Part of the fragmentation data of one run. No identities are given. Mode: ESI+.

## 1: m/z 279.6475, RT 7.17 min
165.1261 999
240.0989 966
118.9213 622
161.0664 511
248.1387 433
154.9424 411
238.1371 411
166.1288 388
121.0991 377
269.1382 377

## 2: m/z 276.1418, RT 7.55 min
255.1512 999
184.0727 899
213.1317 859
267.9704 779
268.1488 739
81.0723 699
192.9591 699
107.0286 679
226.1049 660
265.1275 660

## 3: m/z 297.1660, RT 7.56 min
256.0037 999
277.1569 888
184.0740 883
95.0852 666
240.0972 577
214.9396 493
239.2411 453
258.0082 453
270.9670 320
268.1504 302

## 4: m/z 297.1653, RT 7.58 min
277.1527 999
240.0972 638
274.0146 458
188.9300 402
256.0091 395
174.0347 368
112.9911 326
97.1018 319
214.9374 316
184.0774 291

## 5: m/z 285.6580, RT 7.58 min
184.0729 999
104.1077 824
277.1555 692
162.9454 524
112.9900 488
268.1553 419
276.8800 323
216.9767 310
136.9280 300
158.0404 290

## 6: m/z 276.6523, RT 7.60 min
95.0857 999
81.0713 985
256.0022 904
209.1554 702
255.1297 635
163.1542 567
238.1353 554
241.1962 540
154.9385 486
254.1518 472

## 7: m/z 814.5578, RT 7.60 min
518.3217 999
459.2496 332
519.3257 232
460.2544 75
104.1086 72
520.3242 34
146.9826 30
496.3367 24
313.2731 18
461.2521 17

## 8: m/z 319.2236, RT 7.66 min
319.2244 999
317.2133 195
184.0487 183
317.1812 160
240.0972 135
301.2164 135
177.0058 125
271.7243 115
309.9389 112
149.1016 109

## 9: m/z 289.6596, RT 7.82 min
240.1002 999
184.0744 526
241.1047 446
256.0020 400
277.1529 346
104.1064 306
196.9250 233
237.9964 203
279.1432 190
135.1206 183

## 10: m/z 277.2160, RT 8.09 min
277.2135 999
109.1038 190
147.1193 190
175.1477 180
246.9860 148
207.1349 132
180.0563 129
149.0289 119
255.1353 116
93.0664 112

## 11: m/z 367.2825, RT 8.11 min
367.2838 999
365.2652 488
347.1956 32
95.0863 29
307.2640 27
237.1606 26
365.1618 26
75.0641 22
138.0344 22
304.3438 22

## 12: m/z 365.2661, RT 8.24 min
365.2662 999
363.2497 276
363.2017 23
217.1233 19
194.1977 19
81.0697 16
266.1057 14
359.2630 14
321.2496 13
97.1029 12

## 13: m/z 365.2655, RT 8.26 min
365.2656 999
363.2476 390
215.0699 20
321.2447 20
330.9915 20
113.0996 19
153.0901 19
263.1433 18
289.1505 18
81.0691 16

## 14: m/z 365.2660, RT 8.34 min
365.2676 999
363.2489 462
211.1473 67
149.0999 56
307.2499 51
93.0703 47
293.1210 43
138.9318 42
348.2715 42
301.2062 40

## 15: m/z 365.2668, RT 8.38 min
365.2679 999
363.2499 186
363.2171 54
335.7048 25
363.3370 25
141.0052 24
346.2639 24
363.1167 24
329.2438 22
318.2491 21

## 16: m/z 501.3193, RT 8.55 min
501.3208 999
327.2908 459
328.2899 106
499.3043 59
499.3323 56
463.2789 55
499.3722 53
85.1026 37
359.1978 37
329.2942 32

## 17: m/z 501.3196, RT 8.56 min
501.3196 999
327.2899 305
347.2328 99
499.3050 70
328.2948 66
499.3701 42
347.7388 35
407.2524 32
463.2789 32
498.3203 32

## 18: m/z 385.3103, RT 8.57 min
385.3074 999
123.1225 236
95.0862 171
133.1039 165
147.1163 145
266.2006 145
339.2363 139
145.0990 133
334.2101 133
237.1083 130

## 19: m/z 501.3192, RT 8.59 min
501.3212 999
327.2886 147
499.3004 97
328.2907 73
499.3757 45
481.2895 41
147.1149 32
155.0124 32
247.0583 32
205.0926 27

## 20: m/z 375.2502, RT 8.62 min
375.2476 999
106.0660 236
373.2389 151
163.1530 57
215.7496 53
355.7639 50
326.3242 47
145.0979 46
96.0908 44
323.2026 44

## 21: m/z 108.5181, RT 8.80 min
96.0103 999
87.0029 491
98.0151 400
88.9801 300
82.9976 208

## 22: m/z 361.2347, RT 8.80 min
361.2324 999
136.0688 62
321.2400 61
93.0698 59
359.2202 58
342.2370 57
299.2538 56
327.1961 49
325.2575 47
175.1528 45

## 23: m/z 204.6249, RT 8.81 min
193.1164 999
149.0120 482
131.0030 324
167.0219 254
202.1212 161
121.1000 120
149.1340 82
83.0868 61
97.0988 60
95.0840 50

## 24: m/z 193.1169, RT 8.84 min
193.1176 999
149.0128 195
135.0451 163
167.0202 138
167.0693 118
184.1148 112
168.9766 106
120.0835 102
191.1075 102
146.9742 96

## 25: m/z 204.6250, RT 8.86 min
193.1164 999
149.0127 683
131.0021 464
202.1223 222
184.1136 211
167.0230 194
194.1197 123
83.0880 121
95.0892 73
135.1180 72

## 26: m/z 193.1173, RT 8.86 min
193.1165 999
135.0440 747
149.0130 601
167.0246 495
133.0669 446
168.9787 330
130.9991 310
179.9809 291
84.0896 281
95.0842 252

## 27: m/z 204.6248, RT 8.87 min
193.1179 999
131.0018 294
202.1200 243
149.0123 215
194.1193 118
167.0234 94
109.1040 88
97.1010 84
121.0984 79
95.0892 76

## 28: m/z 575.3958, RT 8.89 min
575.3916 999
573.3760 469
184.0723 198
573.4519 127
459.3456 57
572.3453 53
559.3962 46
97.0675 45
303.2302 44
104.1051 43

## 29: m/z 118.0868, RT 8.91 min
118.0862 999
87.0457 68

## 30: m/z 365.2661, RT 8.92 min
365.2644 999
363.2495 511
363.3222 67
319.2296 53
147.1223 39
331.2610 38
209.1193 38
109.1033 28
95.0880 25
358.1699 25

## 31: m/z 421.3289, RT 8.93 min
421.3270 999
419.3152 101
183.0414 65
356.2280 45
403.3327 42
404.3304 31
385.3063 28
397.1989 27
123.1131 25
419.2733 24

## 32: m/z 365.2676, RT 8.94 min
365.2687 999
363.2522 810
134.9849 46
217.0868 45
85.0538 40
111.1196 39
310.1534 39
151.1099 38
131.0827 36
333.6873 35

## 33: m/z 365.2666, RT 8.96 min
365.2647 999
363.2483 516
331.2603 41
123.1154 38
293.1978 36
309.2846 31
199.0698 30
275.1205 30
111.1221 28
141.1187 28

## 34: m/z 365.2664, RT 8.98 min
365.2678 999
363.2542 317
331.2604 31
149.1330 30
341.7042 29
346.7609 28
212.1382 26
319.2070 23
342.6515 21
363.3096 20

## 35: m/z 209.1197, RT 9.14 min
209.1189 999
172.1040 210
149.0121 181
150.0657 174
185.0532 164
181.0935 115
205.0416 102
151.9487 99
149.1319 92
168.0792 85

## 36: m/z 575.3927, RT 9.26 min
575.3909 999
573.3757 484
573.4433 61
532.3545 50
557.3643 46
164.0091 35
572.3600 33
555.3690 30
279.2370 29
277.2146 28

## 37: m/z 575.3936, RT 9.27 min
575.3918 999
573.3765 594
573.4456 94
164.0070 83
555.4431 52
557.3763 50
555.3631 41
279.2370 37
532.3492 34
572.3692 33

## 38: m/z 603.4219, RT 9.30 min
603.4199 999
601.4082 530
601.4877 67
184.0742 39
587.4161 34
600.3972 32
585.4023 31
277.2088 27
600.5010 26
586.4119 26

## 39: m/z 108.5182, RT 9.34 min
86.0099 999
98.0142 944
82.9973 888
87.0107 749
88.0042 721
89.0046 416

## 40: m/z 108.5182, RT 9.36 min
86.0063 999
87.0057 886
96.0105 548
100.0159 419
97.0108 338

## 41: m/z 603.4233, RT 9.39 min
603.4216 999
601.4120 428
165.0914 345
601.4891 132
431.3961 129
600.3889 81
600.4843 56
600.4252 53
184.0815 39
127.0340 37

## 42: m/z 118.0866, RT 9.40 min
118.0864 999
94.9443 44

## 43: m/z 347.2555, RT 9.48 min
347.2558 999
112.0289 434
313.2732 358
239.2346 216
331.2809 188
131.0003 157
231.1418 134
223.0513 115
313.2003 103
149.0113 98

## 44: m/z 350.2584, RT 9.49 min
350.2582 999
112.0293 457
348.2596 336
313.2709 243
331.2152 189
223.0483 181
231.1432 171
313.2032 144
131.0014 118
239.2341 99

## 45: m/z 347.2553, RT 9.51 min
347.2551 999
112.0291 64
331.2131 40
231.1403 38
313.2031 34
313.2714 31
345.2413 23
81.0711 21
223.0471 19
262.2209 17

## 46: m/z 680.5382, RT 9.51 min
353.2659 999
347.2560 267
354.2713 169
350.2584 108
677.4961 80
515.3992 64
348.2575 62
350.7613 58
515.9022 48
678.4946 33

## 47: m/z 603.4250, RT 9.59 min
603.4216 999
601.4080 534
600.3965 104
601.4830 88
585.4170 39
583.4022 35
583.4681 35
279.2292 32
600.4929 32
293.2088 25

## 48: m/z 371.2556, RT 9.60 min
371.2561 999
350.2604 180
369.2416 68
307.2611 52
350.7597 52
331.2211 39
231.1418 28
359.2629 25
312.2960 25
97.1052 24

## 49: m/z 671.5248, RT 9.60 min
347.2553 999
655.4456 165
669.4421 165
348.2544 91
349.2668 70
668.4686 66
89.0616 63
343.2006 56
623.4518 53
668.4269 53

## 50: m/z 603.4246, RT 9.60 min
603.4215 999
601.4058 438
601.4845 104
600.4018 50
601.3437 37
600.4884 32
475.3531 32
121.1014 28
109.1030 27
583.4743 26

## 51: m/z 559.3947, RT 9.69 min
557.3806 999
559.3971 949
385.2638 111
556.3674 87
385.7666 70
384.2633 54
235.1296 45
336.2287 45
541.3850 43
265.2499 41

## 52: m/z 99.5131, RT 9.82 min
97.0112 999
99.5135 118
87.0015 99

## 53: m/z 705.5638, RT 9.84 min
349.2709 999
350.2747 224
379.2826 124
184.0732 94
380.2840 24
351.2765 22
703.5786 22
345.2391 14
346.2444 13
347.2565 13

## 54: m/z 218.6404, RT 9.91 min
207.1346 999
149.0123 204
131.0031 190
121.1034 112
167.0233 102
198.1276 86
95.0872 76
149.1313 67
201.9745 54
216.1364 45

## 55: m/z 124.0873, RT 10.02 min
124.0869 999
115.9643 170

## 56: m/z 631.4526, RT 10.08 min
631.4532 999
629.4404 614
628.4365 187
610.4889 82
305.2453 58
617.3426 58
613.4473 56
221.1507 55
307.2604 55
336.2294 55

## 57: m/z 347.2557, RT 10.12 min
347.2554 999
345.2412 208

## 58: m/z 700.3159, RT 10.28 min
659.2892 999
660.2935 362
184.0733 288
661.2966 51
698.4551 45
697.4675 36
637.3051 35
638.3053 34
619.4874 31
124.9992 28

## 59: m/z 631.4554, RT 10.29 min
631.4550 999
629.4368 445
628.4213 51
614.4505 45
331.2146 42
611.4126 41
305.2432 33
581.2760 33
203.1797 31
615.4058 28

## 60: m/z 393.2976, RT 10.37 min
393.2979 999
372.2071 189
331.1752 130
391.2845 123
367.1940 105
313.1723 83
349.1871 79
351.2882 71
352.2913 56
373.2982 56

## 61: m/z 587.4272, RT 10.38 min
585.4111 999
587.4291 778
584.3963 112
584.8992 64
263.1583 60
567.3958 40
584.4844 40
569.4229 33
585.4956 28
199.1317 26

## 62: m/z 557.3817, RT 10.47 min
557.3811 999
371.1010 184
299.0612 165
223.0635 150
225.0449 145
372.1012 134
355.0692 113
373.0998 104
555.3729 92
356.0721 84

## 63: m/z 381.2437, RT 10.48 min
381.2435 999
379.2872 330
339.1853 292
174.9897 137
199.0247 111
357.1854 111
140.9912 102
223.2484 91
341.1743 91
184.9883 86

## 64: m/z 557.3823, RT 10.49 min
557.3821 999
223.0627 160
371.1035 119
355.0707 95
373.1005 94
225.0437 89
299.0604 86
555.3658 84
372.0994 79
285.0104 77

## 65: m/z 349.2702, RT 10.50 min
349.2716 999
347.2552 571
312.2988 82
277.2273 53
286.3103 52
347.1939 44
221.2432 38
227.1951 38
131.0842 34
235.2030 34

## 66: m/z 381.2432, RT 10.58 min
381.2423 999
357.1938 161
379.2824 138
339.1811 111
203.0192 79
189.0056 53
359.1887 47
341.1750 46
360.1903 40
174.9962 32

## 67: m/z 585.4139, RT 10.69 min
585.4107 999
583.3926 151
582.3746 68
398.3696 44
583.4721 40
397.3718 34
582.4671 33
477.3310 26
547.4365 26
260.0518 21

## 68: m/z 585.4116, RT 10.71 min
585.4122 999
583.3959 190
397.3663 120
398.3718 92
582.3759 85
583.4586 39
305.2488 28
149.0954 28
564.3550 27
566.3907 25

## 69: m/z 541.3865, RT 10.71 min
541.3835 999
539.3685 790
538.3577 128
539.2936 105
224.1770 77
346.2487 68
95.0851 63
262.1586 60
508.3845 60
167.1104 59

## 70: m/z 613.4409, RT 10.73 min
613.4432 999
611.4202 104
610.4028 45
233.1163 37
318.2145 30
600.4791 30
305.2419 28
307.2574 27
279.2345 24
235.1297 23

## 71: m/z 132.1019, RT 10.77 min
86.0974 999
132.1002 848
87.1004 62
112.0179 45
88.0055 43
115.9624 41
126.9579 41
120.9655 32
121.9620 22

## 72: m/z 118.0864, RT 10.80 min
118.0858 999
94.9455 56

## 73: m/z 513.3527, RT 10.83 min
513.3540 999
511.3436 63
510.4138 28
475.3748 27
510.4581 23
494.3984 22
499.3841 21
477.3922 21
411.3119 20
480.2923 20

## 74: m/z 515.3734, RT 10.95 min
515.3700 999
513.3564 795
477.3929 52
499.3751 50
462.2747 44
480.2931 42
279.2195 41
445.2615 39
497.3456 39
239.1860 34

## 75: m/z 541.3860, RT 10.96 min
541.3857 999
539.3695 280
234.1236 75
262.1514 68
300.2848 64
523.3776 45
284.2935 31
538.4097 31
247.1324 30
269.1540 28

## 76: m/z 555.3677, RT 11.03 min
197.0799 999
555.3605 615
553.3877 227
198.0828 175
167.1042 174
537.3636 170
537.4318 135
553.4276 120
539.4517 116
552.3586 113

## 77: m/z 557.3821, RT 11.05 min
557.3832 999
555.3671 72
555.4291 71
554.4423 59
95.0863 55
197.0803 43
191.1064 36
335.2196 36
277.2167 32
307.2560 32

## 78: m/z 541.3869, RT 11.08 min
541.3859 999
539.3723 115
300.2868 31
262.1559 26
191.1048 23
538.4252 22
219.0977 21
525.3879 20
234.1190 20
538.3856 18

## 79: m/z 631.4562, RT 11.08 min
631.4523 999
629.4426 503
141.0932 69
277.2116 58
613.3787 54
628.4734 53
628.4368 51
279.2296 43
229.0483 42
613.4694 39

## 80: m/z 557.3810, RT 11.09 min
557.3834 999
555.3657 134
257.1863 65
555.4335 53
441.3701 48
279.2298 46
554.4456 45
329.2429 43
219.0954 41
137.1002 40

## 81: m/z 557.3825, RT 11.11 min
557.3822 999
555.4048 62
539.4377 56
475.3739 55
223.0637 51
87.0453 49
167.1085 45
119.0882 43
541.3817 43
497.4070 42

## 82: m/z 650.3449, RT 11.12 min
650.3414 999
264.2670 678
366.1365 599
186.0757 515
138.0545 316
647.4539 296
144.0671 249
279.0033 249
647.4951 242
204.0837 237

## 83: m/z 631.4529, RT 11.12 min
631.4603 999
629.4359 302
629.5183 94
613.4428 85
628.4592 84
83.0845 66
628.5137 66
132.0980 58
279.2304 53
101.0680 50

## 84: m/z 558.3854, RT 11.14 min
558.3820 999
555.3610 166
556.4297 159
541.3984 122
521.4335 118
219.1013 97
556.3699 94
543.3969 90
95.0882 87
179.1048 85

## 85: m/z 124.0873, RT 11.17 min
124.0865 999
81.0530 15

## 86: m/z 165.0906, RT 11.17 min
165.0929 999
124.0874 165
117.0740 79
120.0828 69
137.0970 65
122.0700 55
148.0840 55
84.0461 50

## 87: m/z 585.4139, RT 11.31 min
585.4111 999
583.3991 144
583.4666 91
582.4707 27
565.4274 27
309.1718 26
179.1857 24
307.2746 24
169.1060 23
236.1476 22

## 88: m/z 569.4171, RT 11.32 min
567.4017 999
569.4183 908
145.0852 156
566.5508 140
567.5561 108
566.4218 106
566.3829 82
302.2230 81
316.2032 72
344.2217 70

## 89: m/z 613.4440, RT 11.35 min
613.4460 999
611.4314 178
611.5031 86
610.4092 79
285.0133 56
610.5029 51
305.2424 50
355.0671 48
223.0593 43
144.0640 39

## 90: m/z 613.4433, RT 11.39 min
613.4414 999
371.0987 458
355.0673 316
285.0089 253
223.0641 238
372.1039 169
611.4321 149
299.0626 129
225.0410 122
356.0658 118

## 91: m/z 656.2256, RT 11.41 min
641.4728 999
656.2280 990
654.4341 770
95.0868 669
653.4653 669
639.4587 660
109.1002 614
279.2393 486
373.1072 476
654.4998 467

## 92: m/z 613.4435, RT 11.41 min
613.4426 999
611.4309 236
355.0690 217
371.1006 198
372.1022 138
356.0714 116
285.0116 74
299.0566 72
610.4106 60
357.0645 56

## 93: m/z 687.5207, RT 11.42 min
687.5182 999
685.4372 555
685.5020 375
684.5017 78
347.2636 42
307.2610 41
373.2849 36
173.1239 35
587.4932 30
685.3359 30

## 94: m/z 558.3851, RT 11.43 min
558.3864 999
219.0965 93
556.4127 77
555.4092 70
161.1357 62
163.1487 54
279.1519 54
555.3713 54
554.8743 48
187.1485 45

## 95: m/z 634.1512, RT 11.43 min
631.4580 999
632.4587 560
634.1515 540
631.3932 240
279.2309 205
307.2581 169
358.0746 157
630.5216 113
373.0953 105
630.4362 105

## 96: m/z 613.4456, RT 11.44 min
613.4443 999
611.4351 199
611.4940 60
289.1744 51
557.4409 44
610.3971 43
101.0720 40
125.0983 39
371.1003 34
135.1233 34

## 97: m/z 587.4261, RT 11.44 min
585.4137 999
587.4264 871
584.3837 41
584.4932 41
318.2183 38
570.4230 32
567.4597 32
569.4380 32
159.1187 31
173.1225 31

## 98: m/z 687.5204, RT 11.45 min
687.5176 999
685.4387 724
685.5026 417
207.1343 55
347.2516 55
684.4910 50
194.1250 36
307.2606 36
567.3090 33
231.2140 32

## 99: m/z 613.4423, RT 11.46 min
613.4443 999
611.4221 112
277.2138 41
346.2578 40
285.0107 37
131.0858 32
610.5169 29
547.4049 29
355.0649 28
610.3978 28

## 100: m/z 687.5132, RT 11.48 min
685.4341 999
687.5222 843
685.5002 335
684.4905 142
355.2638 58
669.4976 40
685.9536 36
106.0638 32
161.1324 31
204.0816 31

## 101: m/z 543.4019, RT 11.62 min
543.4034 999
541.3871 554
540.3782 65
197.0803 57
540.5278 55
234.0860 41
189.1243 35
541.4731 35
505.4335 33
231.1709 32

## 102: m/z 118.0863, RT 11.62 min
118.0858 999
94.9422 67

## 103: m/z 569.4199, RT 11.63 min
569.4193 999
567.4026 277
566.5466 111
264.2737 62
566.3542 55
147.1186 53
123.0421 46
262.1558 46
265.2671 46
566.4508 46

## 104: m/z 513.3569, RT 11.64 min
513.3563 999
290.1906 49
138.0663 27
246.1586 26
511.3368 24
510.4568 21
480.2814 21
291.1870 19
233.1167 19
193.0881 18

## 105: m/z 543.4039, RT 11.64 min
543.4017 999
541.3884 274
540.3715 106
317.2060 32
540.5278 32
213.1657 29
262.1557 25
181.1668 24
414.2769 24
525.4068 24

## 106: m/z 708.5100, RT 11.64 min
184.0737 999
708.5071 979
663.4522 775
495.2673 766
551.3351 573
439.2078 380
705.5252 369
608.3975 362
607.3860 351
552.3323 312

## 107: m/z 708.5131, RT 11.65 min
708.5103 999
663.4570 775
495.2664 514
184.0723 456
439.2079 411
551.3290 311
705.5286 267
607.3928 266
664.4568 223
496.2690 193

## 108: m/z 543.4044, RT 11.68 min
543.4034 999
541.3857 353
529.4348 71
540.3774 51
234.1240 44
540.5275 35
541.5391 33
525.3946 31
541.3345 31
320.2244 30

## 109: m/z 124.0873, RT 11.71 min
124.0868 999
115.9709 21

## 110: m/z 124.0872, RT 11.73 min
124.0868 999
124.0392 321
123.0926 197
123.0564 95
123.9685 25

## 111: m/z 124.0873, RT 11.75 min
124.0872 999
79.0568 20

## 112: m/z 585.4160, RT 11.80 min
585.4137 999
583.4749 104
583.3900 55
583.4305 54
455.3653 53
247.1281 35
307.3051 32
219.1344 29
197.1292 27
132.0469 26

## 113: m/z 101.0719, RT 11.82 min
101.0716 999
98.0077 92
89.0025 73

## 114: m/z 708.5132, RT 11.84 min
708.5130 999
663.4566 697
495.2689 673
607.3929 486
551.3344 457
664.4581 316
439.2080 227
383.1422 173
496.2673 173
552.3345 158

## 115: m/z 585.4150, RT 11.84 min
585.4136 999
583.3964 72
247.1231 56
187.1482 33
171.1189 29
290.1831 28
124.0852 25
197.1339 25
221.1160 25
248.1342 25

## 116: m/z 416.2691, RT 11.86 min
395.7527 999
396.7496 697
396.2558 682
404.7586 663
397.2565 509
405.7561 394
405.2658 365
406.7533 355
396.2065 317
97.0252 240

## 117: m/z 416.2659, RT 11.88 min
395.7519 999
396.7466 589
404.7592 434
405.7657 179
405.2697 147
397.7598 137
396.2478 126
220.0286 118
397.2444 118
384.2462 115

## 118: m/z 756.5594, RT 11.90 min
756.5599 999
184.0735 217
753.5223 41
737.5084 30
755.0449 29
117.0911 27
286.9103 26
354.1447 22
679.4566 21
146.9824 20

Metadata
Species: Mus musculus
MS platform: maXis
Preparation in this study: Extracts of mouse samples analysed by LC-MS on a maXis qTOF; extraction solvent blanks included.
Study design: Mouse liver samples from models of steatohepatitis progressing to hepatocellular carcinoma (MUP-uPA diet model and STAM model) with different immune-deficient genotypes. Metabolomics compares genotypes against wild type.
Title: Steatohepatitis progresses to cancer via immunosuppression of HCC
